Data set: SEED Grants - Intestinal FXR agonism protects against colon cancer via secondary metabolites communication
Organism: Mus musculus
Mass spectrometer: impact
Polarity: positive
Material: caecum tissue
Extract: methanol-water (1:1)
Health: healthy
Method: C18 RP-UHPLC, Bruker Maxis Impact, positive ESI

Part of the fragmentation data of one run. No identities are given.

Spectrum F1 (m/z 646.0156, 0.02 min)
644.0095(1.00); 646.0201(0.11); 602.0217(0.08); 228.9859(0.08);
514.2249(0.06); 416.0323(0.06); 434.9280(0.06); 515.9520(0.06);
320.9955(0.06); 488.7339(0.06); 335.8349(0.05); 323.9552(0.05);
419.1219(0.05); 517.8023(0.05); 641.0367(0.05)

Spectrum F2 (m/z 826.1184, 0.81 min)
622.0287(1.00); 188.0703(0.33); 623.0315(0.13); 205.0972(0.08)

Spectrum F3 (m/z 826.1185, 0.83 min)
622.0281(1.00); 188.0699(0.29); 623.0322(0.14); 205.0973(0.08)

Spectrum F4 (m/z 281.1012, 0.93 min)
136.0625(1.00); 162.0406(0.45); 151.0867(0.41); 119.0364(0.23);
189.1000(0.21); 120.0801(0.14); 137.0649(0.10); 235.1073(0.08);
163.0473(0.06); 190.1023(0.05); 152.0863(0.05); 236.0293(0.04);
191.1070(0.04); 181.0917(0.04)

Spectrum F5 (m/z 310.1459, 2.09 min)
146.0264(1.00); 310.1481(0.73); 100.0198(0.25); 104.9970(0.11);
265.1523(0.10); 148.0212(0.08); 92.0583(0.08); 211.0583(0.08);
112.9899(0.08); 146.0597(0.08); 145.0616(0.08); 136.0702(0.08);
103.0581(0.07); 244.1659(0.07); 232.0957(0.07); 200.8568(0.06);
86.0613(0.06); 217.0641(0.06); 108.0487(0.06); 244.0591(0.06);
151.0060(0.06); 230.0238(0.06); 175.0927(0.06); 274.9031(0.06);
114.0700(0.06); 244.1245(0.06); 116.0737(0.05); 147.0316(0.05)

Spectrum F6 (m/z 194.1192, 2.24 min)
128.0490(1.00); 146.0602(0.88); 135.0436(0.24); 107.0500(0.21);
118.0665(0.20); 147.0626(0.14); 132.0412(0.12); 133.0525(0.10);
192.1047(0.10); 129.0566(0.09); 130.0594(0.06); 122.0621(0.06);
167.0258(0.06); 179.0622(0.06); 151.9389(0.06); 180.0621(0.05);
138.0520(0.05); 128.0989(0.05); 134.0534(0.05); 136.0501(0.05);
149.1024(0.05); 102.0316(0.04)

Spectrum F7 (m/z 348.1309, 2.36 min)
330.1181(1.00); 348.1321(0.69); 132.0444(0.60); 244.1076(0.49);
193.0772(0.28); 211.0875(0.25); 137.0475(0.22); 311.1000(0.20);
331.1253(0.17); 301.1181(0.15); 283.1065(0.14); 239.0780(0.14);
293.0938(0.13); 245.1081(0.13); 216.1128(0.11); 329.1172(0.09);
206.0847(0.09); 247.0848(0.08); 212.0908(0.08); 248.1336(0.08);
210.0759(0.08); 195.0899(0.07); 133.0465(0.07); 240.0865(0.07);
183.0869(0.06); 313.0910(0.06); 219.0895(0.06); 170.0581(0.05)

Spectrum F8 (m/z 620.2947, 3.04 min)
540.0049(1.00); 477.9871(0.39); 558.0156(0.25); 393.9698(0.20);
475.9928(0.19); 455.9868(0.18); 413.9756(0.14); 331.9534(0.10);
415.9697(0.10); 541.0060(0.09); 289.9410(0.08); 351.9594(0.08);
457.9833(0.08); 353.9555(0.05); 290.9258(0.04); 478.9809(0.04)

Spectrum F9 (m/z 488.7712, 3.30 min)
120.0808(1.00); 373.2093(0.88); 199.1080(0.49); 215.1402(0.39);
258.1454(0.36); 233.1627(0.27); 227.1006(0.26); 249.1258(0.26);
277.1171(0.25); 474.2530(0.19); 276.1543(0.18); 147.1141(0.17);
110.0722(0.16); 130.0480(0.13); 240.1398(0.13); 84.0799(0.12);
326.1697(0.10); 337.1806(0.09); 310.1396(0.09); 86.0956(0.09);
116.0662(0.08); 121.0860(0.08); 344.1852(0.08); 155.0806(0.08);
293.0962(0.08); 187.1434(0.08); 250.1223(0.08); 136.0784(0.08)

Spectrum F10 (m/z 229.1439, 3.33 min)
213.1149(1.00); 214.1202(0.62); 197.1169(0.51); 196.1131(0.51);
212.1053(0.30); 184.1122(0.23); 215.1254(0.10); 185.1203(0.10);
198.1204(0.07); 169.0910(0.07); 170.0937(0.07); 229.1467(0.04);
194.0969(0.04)

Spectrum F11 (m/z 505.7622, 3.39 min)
229.1534(1.00); 120.0809(0.56); 136.0749(0.28); 227.1008(0.22);
215.1401(0.17); 267.1485(0.12); 373.2176(0.12); 199.1120(0.12);
129.1016(0.12); 197.1264(0.11); 175.1205(0.11); 156.0753(0.11);
137.0635(0.10); 130.0934(0.10); 249.1586(0.09); 286.1650(0.09);
216.1393(0.09); 218.1197(0.08); 173.1314(0.08); 232.1418(0.08);
213.1127(0.08); 503.2352(0.08); 238.1377(0.08); 207.1229(0.07);
103.0557(0.07); 143.1171(0.07); 374.2050(0.07); 185.1113(0.07)

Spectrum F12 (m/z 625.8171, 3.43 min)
623.0314(1.00); 622.0304(0.27); 624.0319(0.21); 541.0086(0.12);
540.0039(0.07); 477.9876(0.05)

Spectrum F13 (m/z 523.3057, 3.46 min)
183.1491(1.00); 116.0700(0.31); 136.0758(0.29); 175.1199(0.27);
508.2882(0.25); 211.1440(0.21); 183.1043(0.21); 392.1910(0.19);
235.1104(0.18); 227.1750(0.17); 199.1802(0.16); 187.1066(0.16);
215.1037(0.15); 120.0875(0.14); 235.1465(0.14); 314.1725(0.14);
224.1113(0.14); 197.1310(0.13); 159.0905(0.12); 181.1030(0.12);
130.0921(0.12); 226.1268(0.12); 235.0718(0.11); 229.1265(0.11);
158.0914(0.11); 491.2509(0.10); 114.0669(0.10); 213.1582(0.10)

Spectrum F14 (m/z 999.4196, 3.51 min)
274.1031(1.00); 159.0904(0.71); 630.2506(0.65); 387.1520(0.53);
420.2200(0.50); 234.1439(0.48); 573.2281(0.39); 254.1150(0.32);
272.1239(0.31); 545.2327(0.27); 201.0838(0.24); 631.2553(0.22);
388.1548(0.21); 548.2815(0.20); 369.1401(0.20); 513.1907(0.20);
818.3842(0.20); 817.3836(0.20); 147.1134(0.19); 160.0932(0.18);
226.1154(0.17); 273.1316(0.15); 931.4207(0.14); 793.3086(0.14);
130.0631(0.13); 990.9351(0.13); 213.0845(0.13); 517.2066(0.12)

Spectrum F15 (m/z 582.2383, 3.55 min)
211.1335(1.00); 197.1179(0.25); 212.1366(0.17); 210.1261(0.09)

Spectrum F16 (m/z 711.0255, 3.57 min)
173.1282(1.00); 201.1233(0.36); 169.1339(0.16); 687.3658(0.13);
175.1175(0.11); 344.1861(0.11); 86.0983(0.09); 197.1273(0.09);
643.8123(0.09); 129.1038(0.09); 229.1182(0.08); 604.3054(0.07);
314.2074(0.07); 411.2512(0.07); 513.2499(0.07); 313.1212(0.06);
211.1333(0.06); 174.0877(0.06); 622.0281(0.06); 511.2378(0.06);
637.9908(0.05); 303.1445(0.05); 215.1404(0.05); 283.1045(0.05);
304.1260(0.05); 136.0737(0.05); 412.2484(0.05); 514.2159(0.05)

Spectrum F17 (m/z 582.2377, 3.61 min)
211.1339(1.00); 197.1185(0.19); 212.1373(0.16); 210.1285(0.07)

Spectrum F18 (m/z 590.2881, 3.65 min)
197.1178(1.00); 198.1247(0.35); 120.0814(0.20); 229.1246(0.20);
159.0924(0.13); 329.1764(0.12); 287.1355(0.12); 107.0499(0.11);
177.0567(0.10); 231.1111(0.10); 196.1121(0.10); 557.2442(0.10);
302.1351(0.09); 465.2448(0.09); 147.1139(0.09); 571.2447(0.09);
136.0735(0.09); 409.1117(0.09); 213.1257(0.08); 214.1232(0.08);
174.0851(0.08); 201.1231(0.08); 258.1488(0.08); 554.1849(0.08);
129.1010(0.08); 588.3262(0.08); 571.2987(0.08); 187.0674(0.08)

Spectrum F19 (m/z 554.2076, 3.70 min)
183.1025(1.00); 184.1030(0.19); 182.0970(0.13); 215.1406(0.12);
120.0799(0.12); 213.1601(0.09); 180.1000(0.09); 197.1210(0.08);
229.1550(0.08); 443.1785(0.08); 551.3063(0.08); 261.1712(0.07);
209.0915(0.07); 173.1321(0.07); 177.0508(0.07); 212.1042(0.07);
341.1468(0.07); 552.3212(0.07); 297.0568(0.07); 356.1627(0.06);
361.0203(0.06); 357.1794(0.06); 226.1227(0.06); 290.1464(0.06);
310.2065(0.06); 207.1087(0.06); 229.1245(0.06); 440.1536(0.06)

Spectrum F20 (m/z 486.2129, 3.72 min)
183.1025(1.00); 484.3048(0.18); 184.1044(0.11); 182.0941(0.10);
438.2925(0.05); 110.0734(0.05); 156.0756(0.05); 420.2828(0.04)

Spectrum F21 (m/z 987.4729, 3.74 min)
173.1267(1.00); 272.1681(0.95); 987.4759(0.73); 201.1199(0.68);
531.2663(0.56); 646.2847(0.50); 403.2076(0.35); 887.4286(0.33);
759.3597(0.26); 731.3512(0.25); 202.1228(0.25); 314.2053(0.22);
530.2792(0.20); 532.2689(0.16); 429.2307(0.15); 494.2510(0.14);
512.2710(0.13); 979.4464(0.13); 285.1143(0.13); 713.3375(0.13);
330.1614(0.12); 888.4166(0.12); 208.0761(0.12); 582.2787(0.12);
116.0707(0.12); 887.9092(0.12); 978.9574(0.11); 444.1959(0.11)

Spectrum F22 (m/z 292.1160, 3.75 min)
197.1155(1.00); 183.0999(0.54); 146.0581(0.22); 211.1335(0.21);
148.0751(0.16); 182.0943(0.12); 214.1212(0.12); 198.1176(0.08);
228.1309(0.07); 181.0859(0.06); 132.0436(0.06); 212.1317(0.06);
116.0465(0.06); 106.0716(0.05); 186.0867(0.05); 190.0801(0.05);
200.1042(0.05); 212.1039(0.05); 120.0794(0.05); 184.1048(0.05);
172.0401(0.05); 196.1059(0.05); 118.0651(0.05); 187.0868(0.04);
148.0351(0.04); 213.1358(0.04)

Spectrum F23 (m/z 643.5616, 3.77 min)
337.1305(1.00); 215.1340(0.71); 110.0696(0.31); 260.1903(0.27);
197.1244(0.25); 214.1138(0.25); 186.1194(0.23); 243.1278(0.21);
446.2876(0.21); 439.7065(0.19); 86.0936(0.19); 319.1255(0.17);
147.1110(0.16); 120.0781(0.15); 216.1378(0.14); 425.7076(0.14);
129.0639(0.13); 551.7608(0.13); 130.0835(0.13); 159.1076(0.13);
390.1721(0.12); 129.0992(0.11); 233.1591(0.11); 372.1575(0.11);
438.2294(0.10); 338.1372(0.10); 213.1563(0.10); 489.2347(0.09)

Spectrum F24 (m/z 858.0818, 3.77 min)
215.1336(1.00); 858.0789(0.58); 243.1298(0.53); 560.7660(0.40);
216.1365(0.23); 197.1254(0.18); 372.1603(0.17); 260.1878(0.17);
110.0700(0.16); 551.7624(0.16); 547.2654(0.15); 610.2997(0.14);
225.0888(0.13); 214.1146(0.13); 538.2586(0.13); 219.0738(0.13);
342.1962(0.13); 425.7052(0.13); 244.1351(0.13); 561.2635(0.13);
411.1894(0.13); 439.6982(0.13); 456.2282(0.12); 159.0873(0.12);
610.8149(0.12); 561.7686(0.11); 552.2609(0.11); 852.0775(0.11)

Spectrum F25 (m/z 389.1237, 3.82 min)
137.0596(1.00); 293.0784(0.24); 307.0983(0.18); 325.1045(0.17);
265.0873(0.14); 278.0520(0.12); 217.0462(0.10); 237.0933(0.09);
335.0931(0.09); 292.0753(0.08); 189.0522(0.07); 138.0627(0.07);
201.0531(0.07); 205.0608(0.06); 262.0603(0.06); 207.0662(0.06);
122.0370(0.06); 186.0353(0.06); 387.2418(0.05); 114.0570(0.05);
209.1189(0.05); 112.1125(0.04); 233.0597(0.04); 233.1181(0.04);
210.1096(0.04); 234.0656(0.04); 326.1093(0.04); 173.1312(0.04)

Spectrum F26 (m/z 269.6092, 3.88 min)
183.1015(1.00); 184.1093(0.43); 166.0765(0.24); 199.0753(0.22);
225.1026(0.21); 167.0809(0.13); 169.0831(0.13); 226.1120(0.12);
139.0724(0.11); 119.0839(0.10); 182.0776(0.10); 185.1131(0.10);
171.0810(0.09); 170.0935(0.09); 145.0556(0.08); 202.1066(0.08);
246.1253(0.08); 180.0776(0.08); 181.0910(0.07); 207.1284(0.07);
266.0957(0.07); 160.1153(0.07); 120.0788(0.07); 223.0642(0.07);
107.0870(0.06); 167.0243(0.06); 92.0567(0.06); 209.0867(0.06)

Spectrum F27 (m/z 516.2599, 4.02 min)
227.1278(1.00); 197.1175(0.35); 228.1348(0.12); 226.1221(0.11);
212.1040(0.08); 213.1092(0.08); 516.2603(0.08); 196.1093(0.05);
225.1350(0.05); 513.2654(0.04); 159.1185(0.04); 236.1384(0.04)

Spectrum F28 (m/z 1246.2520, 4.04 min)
387.1477(1.00); 741.3967(0.95); 274.1016(0.80); 159.0899(0.72);
585.3574(0.61); 630.2562(0.56); 573.2291(0.50); 254.1122(0.48);
740.8955(0.45); 741.8972(0.44); 260.1966(0.38); 631.2469(0.37);
574.2311(0.32); 375.2223(0.32); 376.2262(0.28); 545.2354(0.27);
183.1002(0.26); 272.1249(0.26); 793.3117(0.26); 183.1496(0.25);
226.1134(0.23); 1127.9949(0.23); 822.4279(0.23); 129.1013(0.21);
136.0789(0.21); 388.1518(0.19); 201.0858(0.19); 1199.6041(0.18)

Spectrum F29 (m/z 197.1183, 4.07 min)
197.1186(1.00); 155.0828(0.44); 182.0943(0.42); 181.0859(0.29);
183.0972(0.17); 154.0777(0.11); 166.0756(0.09); 167.0865(0.07);
195.1062(0.06); 156.0872(0.05); 180.0784(0.04); 178.0771(0.03);
109.0580(0.03); 166.1441(0.03); 129.0683(0.03); 138.0766(0.02);
181.2010(0.02); 91.0551(0.02); 179.0705(0.02); 157.0896(0.02);
132.9638(0.02); 131.0711(0.02); 93.0572(0.02); 115.0558(0.02);
165.0712(0.02)

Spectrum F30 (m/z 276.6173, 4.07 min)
183.1025(1.00); 197.1187(0.33); 184.1048(0.25); 182.0975(0.17);
198.1231(0.09); 196.1113(0.08); 169.0889(0.07); 119.0745(0.04)

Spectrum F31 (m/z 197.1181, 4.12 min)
197.1182(1.00); 182.0939(0.58); 155.0843(0.52); 181.0874(0.31);
154.0739(0.16); 167.0829(0.15); 166.0768(0.13); 195.1047(0.12);
183.0972(0.09); 153.0679(0.09); 168.0906(0.07); 156.0891(0.04);
184.1047(0.03); 135.1187(0.02)

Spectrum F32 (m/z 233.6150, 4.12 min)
183.1026(1.00); 197.1187(0.30); 182.0986(0.17); 166.0758(0.17);
199.0718(0.14); 181.0889(0.13); 167.0784(0.10); 172.0406(0.10);
145.0527(0.08); 198.0701(0.07); 156.0793(0.07); 103.0570(0.06);
182.0614(0.06); 99.0632(0.06); 164.0634(0.05); 148.0827(0.05);
117.0610(0.05); 145.1021(0.05); 104.0393(0.05); 92.0526(0.05);
172.0622(0.05); 230.1172(0.05); 160.0750(0.05); 208.1078(0.05);
159.0663(0.05); 132.0850(0.05); 128.0481(0.05); 154.0761(0.04)

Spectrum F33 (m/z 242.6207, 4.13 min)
183.1026(1.00); 197.1202(0.13); 182.0968(0.12); 166.0762(0.12);
167.0779(0.11); 199.0737(0.11); 184.1083(0.10); 172.0371(0.09);
168.0818(0.08); 144.0430(0.06); 179.0850(0.05); 181.0858(0.04);
177.0731(0.04); 171.0715(0.04); 116.0496(0.04)

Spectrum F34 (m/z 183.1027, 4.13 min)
183.1024(1.00); 181.0875(0.66); 166.0758(0.65); 167.0773(0.20);
165.0701(0.13); 168.0793(0.12); 180.0812(0.12); 154.0760(0.10);
155.0805(0.06); 153.0683(0.05); 169.0757(0.05); 143.0731(0.03);
144.0783(0.03); 141.0710(0.03); 157.0870(0.03); 129.0708(0.03)

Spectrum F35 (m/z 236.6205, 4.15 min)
183.1019(1.00); 166.0755(0.26); 199.0745(0.19); 184.1079(0.18);
182.0964(0.13); 167.0808(0.07); 181.0861(0.06); 165.0696(0.06);
168.0803(0.04)

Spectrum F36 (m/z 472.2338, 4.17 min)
183.1023(1.00); 184.1060(0.14); 182.0960(0.10)

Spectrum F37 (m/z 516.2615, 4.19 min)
211.1338(1.00); 197.1175(0.32); 212.1364(0.13); 456.2744(0.08);
210.1269(0.08); 227.1280(0.06)

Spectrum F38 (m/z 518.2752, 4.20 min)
211.1333(1.00); 197.1178(0.42); 212.1375(0.22); 518.2711(0.10);
456.2772(0.07); 196.1113(0.06); 198.1207(0.05); 458.2555(0.04);
516.3250(0.04)

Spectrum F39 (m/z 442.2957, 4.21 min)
442.2945(1.00); 183.1031(0.13); 182.0970(0.03); 163.1100(0.03);
369.2377(0.03); 175.1149(0.03); 425.2930(0.03); 424.2935(0.03);
440.2990(0.03); 145.1021(0.02); 130.0898(0.02); 135.1193(0.02);
197.1151(0.02); 371.2508(0.02); 339.2112(0.02); 121.1023(0.02);
166.0829(0.02); 233.0851(0.02); 120.0790(0.02); 131.1116(0.02);
177.0546(0.02); 297.1792(0.02); 333.2206(0.02); 119.0876(0.02);
395.2383(0.02); 426.2882(0.02); 168.0761(0.02); 313.2097(0.02)

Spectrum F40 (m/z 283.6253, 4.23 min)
197.1182(1.00); 198.1218(0.19); 211.1335(0.16); 183.1016(0.08);
196.1110(0.07); 212.1394(0.07)

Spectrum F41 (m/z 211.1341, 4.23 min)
211.1342(1.00); 195.1025(0.75); 196.1094(0.32); 199.0719(0.23);
168.0905(0.17); 167.0843(0.12); 166.0763(0.09); 153.0694(0.06);
183.0930(0.05); 140.0508(0.05); 124.0730(0.05); 169.0955(0.05);
155.0175(0.04); 164.0314(0.04)

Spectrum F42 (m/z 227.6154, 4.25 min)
183.1019(1.00); 184.1048(0.30); 166.0760(0.27); 181.0867(0.14);
172.0372(0.13); 182.0946(0.13); 167.0774(0.11); 144.0410(0.11);
116.0493(0.10); 199.0721(0.09); 131.0785(0.07); 168.0809(0.06);
130.0634(0.05); 174.0537(0.05); 146.0603(0.05); 200.0727(0.04);
129.0717(0.04); 81.0692(0.04)

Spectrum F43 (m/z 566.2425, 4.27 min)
277.0750(1.00); 195.1018(0.49); 211.1336(0.46); 196.1081(0.25);
278.0766(0.14); 197.1173(0.12); 212.1377(0.10); 183.1039(0.09);
276.0692(0.09); 563.3415(0.05); 484.2328(0.04); 213.1163(0.04);
513.3348(0.04)

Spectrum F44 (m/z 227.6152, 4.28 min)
183.1024(1.00); 166.0764(0.45); 184.1061(0.23); 199.0719(0.15);
181.0849(0.12); 165.0694(0.10); 182.0937(0.07); 200.0725(0.07);
172.0403(0.06); 91.0557(0.06); 167.0794(0.06); 156.0797(0.06);
146.0607(0.05); 130.0681(0.05); 154.0737(0.04); 185.1199(0.04);
182.0742(0.04)

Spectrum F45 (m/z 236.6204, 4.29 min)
183.1029(1.00); 166.0750(0.20); 184.1060(0.18); 182.0954(0.15);
105.0339(0.12); 199.0732(0.10); 172.0392(0.09); 144.0451(0.07);
181.0862(0.06); 167.0783(0.05); 165.0669(0.05); 116.0501(0.05)

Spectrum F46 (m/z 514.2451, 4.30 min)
211.1337(1.00); 212.1369(0.15); 197.1179(0.11); 211.0972(0.11);
210.1267(0.08); 227.1296(0.05)

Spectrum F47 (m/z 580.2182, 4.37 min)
211.1339(1.00); 211.0975(0.37); 120.0792(0.13); 212.1015(0.13);
197.1201(0.13); 212.1396(0.09); 578.3198(0.08); 500.2619(0.08);
183.1053(0.08); 110.0701(0.07); 453.1520(0.07); 129.1015(0.07);
497.1118(0.06); 295.1282(0.06); 147.0471(0.06); 179.0894(0.06);
210.1265(0.06); 187.1439(0.06); 526.1204(0.06); 577.3300(0.06);
578.2051(0.06); 291.1250(0.05); 299.1522(0.05); 460.2292(0.05);
136.0914(0.05); 309.0813(0.05); 223.1131(0.05); 229.1526(0.05)

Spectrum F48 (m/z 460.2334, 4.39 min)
197.1182(1.00); 183.1013(0.20); 198.1217(0.15); 196.1134(0.11)

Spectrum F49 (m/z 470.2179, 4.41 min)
183.1024(1.00); 184.1059(0.14); 182.0963(0.10)

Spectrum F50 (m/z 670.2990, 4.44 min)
638.2736(1.00); 349.1411(0.94); 305.1501(0.71); 639.2726(0.39);
306.1528(0.19); 670.3017(0.17); 350.1455(0.17); 592.2694(0.15);
620.2605(0.13); 594.2834(0.12); 640.2815(0.12); 303.1368(0.11);
637.2629(0.11); 183.1004(0.10); 197.1164(0.09); 331.1292(0.08);
304.1415(0.08); 348.1324(0.08); 593.2659(0.07); 595.2853(0.07);
621.2648(0.06); 622.2740(0.05); 652.2960(0.04)

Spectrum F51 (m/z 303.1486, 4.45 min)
197.1176(1.00); 211.1334(0.49); 212.1416(0.15); 196.1118(0.11);
198.1198(0.11); 210.1324(0.08); 183.1011(0.06); 232.1275(0.05);
230.1552(0.04)
